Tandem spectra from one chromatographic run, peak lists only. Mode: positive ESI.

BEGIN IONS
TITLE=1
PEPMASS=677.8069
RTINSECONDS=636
117.096 79
389.253 72
419.265 68
424.275 81
447.294 100
453.297 76
505.337 85
563.377 61
621.421 64
651.430 67
END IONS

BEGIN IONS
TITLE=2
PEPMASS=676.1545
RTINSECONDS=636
117.096 100
175.137 77
419.262 76
424.274 73
447.295 100
477.306 75
505.336 95
563.379 84
621.419 86
651.429 79
END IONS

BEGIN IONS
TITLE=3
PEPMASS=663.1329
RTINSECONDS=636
117.096 97
389.252 82
409.271 69
438.293 67
447.294 100
460.305 71
505.337 87
563.377 88
607.403 73
621.419 84
END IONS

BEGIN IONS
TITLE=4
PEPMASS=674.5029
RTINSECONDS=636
117.096 85
389.252 79
419.263 84
424.275 75
447.294 100
453.297 84
505.337 85
563.377 70
621.419 78
651.431 68
END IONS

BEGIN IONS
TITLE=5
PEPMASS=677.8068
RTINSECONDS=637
117.096 86
389.255 93
419.265 77
424.275 79
447.294 100
453.297 81
482.318 81
505.337 85
563.377 77
621.420 85
END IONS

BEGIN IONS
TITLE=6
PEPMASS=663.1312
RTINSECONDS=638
117.096 75
389.253 66
409.269 70
431.282 69
433.281 76
447.296 100
460.304 70
505.337 77
563.376 66
621.419 74
END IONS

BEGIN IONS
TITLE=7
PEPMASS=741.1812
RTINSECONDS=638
99.086 3
117.096 4
432.275 3
447.295 4
461.292 3
490.312 3
505.336 4
679.462 3
737.502 3
741.170 100
END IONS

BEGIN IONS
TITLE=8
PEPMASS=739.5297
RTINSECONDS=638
117.097 95
157.127 59
175.137 70
447.294 63
505.336 64
621.419 62
735.829 79
736.159 100
736.496 97
737.503 73
END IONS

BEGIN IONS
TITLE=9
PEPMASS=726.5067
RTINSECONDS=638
117.096 100
175.139 61
389.253 66
419.263 60
424.275 59
439.279 62
447.296 59
482.316 56
505.335 58
677.457 62
END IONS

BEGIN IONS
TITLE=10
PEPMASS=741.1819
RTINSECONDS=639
117.096 99
175.138 65
432.275 74
447.297 100
461.295 72
490.317 81
505.337 78
621.419 68
679.463 68
737.502 86
END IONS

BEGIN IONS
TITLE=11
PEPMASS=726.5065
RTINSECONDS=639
117.096 100
157.126 68
175.138 69
389.253 63
409.269 58
447.295 77
505.336 75
563.378 68
621.418 59
679.459 59
END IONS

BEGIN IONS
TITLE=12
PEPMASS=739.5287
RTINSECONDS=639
117.096 79
175.138 76
389.254 62
432.276 62
447.296 73
505.336 78
735.825 91
736.164 100
736.494 86
737.503 66
END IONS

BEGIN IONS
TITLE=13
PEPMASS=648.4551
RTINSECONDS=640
380.248 5
389.255 7
409.271 6
438.291 5
447.297 8
467.311 5
505.336 7
563.379 6
621.420 6
648.445 100
END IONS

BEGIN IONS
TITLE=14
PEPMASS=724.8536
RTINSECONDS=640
117.096 88
175.137 66
409.268 56
447.296 67
505.336 61
563.378 64
621.420 56
721.154 62
721.488 100
721.823 78
END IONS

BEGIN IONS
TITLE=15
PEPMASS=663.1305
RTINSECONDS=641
389.254 90
402.262 78
431.282 93
433.280 90
447.295 100
489.324 78
491.321 77
505.337 83
563.376 81
621.420 93
END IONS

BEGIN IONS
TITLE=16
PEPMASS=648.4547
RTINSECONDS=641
117.096 57
380.249 51
389.253 86
409.271 67
438.292 77
447.296 100
467.312 65
505.337 85
563.380 72
621.420 89
END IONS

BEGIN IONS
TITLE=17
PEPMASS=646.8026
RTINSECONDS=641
117.096 47
389.253 63
409.270 63
438.292 67
447.296 100
467.310 46
496.333 47
505.337 85
563.378 66
621.420 80
END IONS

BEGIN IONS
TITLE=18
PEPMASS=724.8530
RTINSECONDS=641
117.096 95
175.137 79
389.253 64
447.296 77
468.305 69
505.335 69
563.377 61
679.461 72
721.485 100
721.819 60
END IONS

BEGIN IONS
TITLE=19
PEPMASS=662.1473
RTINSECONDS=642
117.096 75
389.253 73
402.262 66
433.279 74
447.295 100
491.320 65
505.335 80
563.378 67
607.403 65
621.421 70
END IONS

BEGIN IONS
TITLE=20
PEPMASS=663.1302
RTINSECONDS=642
117.096 3
431.282 3
433.280 3
447.295 4
460.303 3
505.337 3
563.377 3
607.404 3
621.421 3
663.121 100
END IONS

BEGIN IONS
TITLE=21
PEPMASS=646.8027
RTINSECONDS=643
117.096 47
389.254 80
409.270 60
438.292 70
447.295 100
467.313 56
496.332 47
505.337 93
563.379 78
621.420 82
END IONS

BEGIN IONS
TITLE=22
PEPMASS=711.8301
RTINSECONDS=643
117.096 76
389.254 61
438.291 70
447.295 100
475.309 73
504.329 69
505.335 75
563.376 69
621.418 62
679.459 76
END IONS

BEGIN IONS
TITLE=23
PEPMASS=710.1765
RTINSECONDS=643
117.096 100
175.137 91
417.269 69
446.288 66
447.294 74
475.309 72
504.330 64
505.336 73
621.421 66
679.463 74
END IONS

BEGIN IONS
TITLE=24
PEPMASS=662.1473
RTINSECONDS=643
117.095 60
389.253 67
431.283 63
433.280 72
447.295 100
491.322 55
505.336 73
563.377 65
607.401 56
621.418 62
END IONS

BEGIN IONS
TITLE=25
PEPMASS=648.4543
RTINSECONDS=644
117.096 45
380.249 49
389.254 68
409.270 69
438.291 65
447.294 100
467.311 66
505.337 78
563.378 71
621.419 82
END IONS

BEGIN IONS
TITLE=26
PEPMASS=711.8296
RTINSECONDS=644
117.096 71
389.253 72
417.268 73
446.288 75
447.295 100
475.308 91
505.335 72
621.421 84
679.462 73
695.457 71
END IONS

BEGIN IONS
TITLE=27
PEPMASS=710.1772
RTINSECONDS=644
117.096 78
175.137 73
389.254 68
446.288 72
447.296 100
475.309 85
505.335 83
563.377 80
621.418 76
679.459 78
END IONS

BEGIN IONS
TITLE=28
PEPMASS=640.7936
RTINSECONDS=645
117.096 67
389.254 64
409.270 58
438.289 65
447.294 100
467.313 68
496.332 46
505.337 81
563.378 71
621.418 57
END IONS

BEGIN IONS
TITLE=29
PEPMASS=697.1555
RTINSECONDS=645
117.096 81
389.254 80
409.270 89
424.275 84
447.294 100
453.296 79
482.316 76
505.335 83
651.426 83
679.459 100
END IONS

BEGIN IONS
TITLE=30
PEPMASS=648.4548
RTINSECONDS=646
380.250 52
389.254 70
409.269 65
438.291 70
447.295 100
467.311 61
496.333 53
505.336 82
563.378 79
621.419 85
END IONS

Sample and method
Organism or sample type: Mus musculus
MS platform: impact
Preparation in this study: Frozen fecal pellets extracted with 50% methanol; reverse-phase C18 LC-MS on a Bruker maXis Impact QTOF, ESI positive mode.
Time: day 17 post-infection
Latitude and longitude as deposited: 32.84 N, 117.26 W
Infection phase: post
Treatment: Trypanosoma cruzi infection (CL+Luc)
Method: LC-MS C18 positive ESI, maXis Impact
Health: Chagas disease (infected)
Material: feces
Extract: 50% methanol
